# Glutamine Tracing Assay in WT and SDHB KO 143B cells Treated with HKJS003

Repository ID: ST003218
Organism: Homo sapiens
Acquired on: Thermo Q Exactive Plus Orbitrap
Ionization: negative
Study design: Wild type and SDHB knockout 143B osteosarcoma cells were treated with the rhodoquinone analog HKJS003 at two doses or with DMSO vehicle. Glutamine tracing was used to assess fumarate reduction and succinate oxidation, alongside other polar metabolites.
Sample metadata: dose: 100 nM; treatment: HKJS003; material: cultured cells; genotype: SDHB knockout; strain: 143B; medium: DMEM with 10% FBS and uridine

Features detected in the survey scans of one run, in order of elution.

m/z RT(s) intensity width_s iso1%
135.067 80 6.2e4 32 -
183.067 83 8.2e4 13 -
184.062 83 7.2e4 32 -
216.089 83 7.0e4 15 -
225.089 83 6.3e4 3 -
188.057 83 5.4e4 10 -
89.013 83 5.0e4 13 -
91.029 84 4.6e5 9 -
209.949 84 5.9e4 78 -
245.895 84 5.3e4 45 -
214.073 84 5.1e4 12 -
93.033 86 4.6e5 6 -
75.007 87 4.2e5 153 -
129.091 87 3.2e5 7 -
105.045 87 2.6e5 26 -
87.044 87 2.2e5 60 -
134.071 87 9.4e4 16 -
94.003 87 8.1e4 12 -
138.030 87 8.0e4 13 -
165.077 87 7.5e4 44 -
201.077 87 5.9e4 13 -
204.088 87 5.2e4 34 -
203.093 87 5.0e4 13 -
115.075 90 3.5e5 12 -
107.037 94 5.6e4 7 -
72.008 94 5.4e4 35 -
76.969 97 3.4e5 10 -
210.078 97 7.1e4 19 -
164.046 97 6.7e4 35 -
129.091 99 3.6e5 13 -
136.051 99 2.5e5 15 -
93.008 99 1.7e5 15 -
76.003 99 1.6e5 6 -
94.003 99 1.0e5 6 -
190.073 99 8.5e4 15 -
161.082 99 7.6e4 19 -
158.046 99 6.6e4 12 -
115.014 99 6.4e4 7 -
100.998 99 5.5e4 4 -
244.897 99 5.2e4 30 -
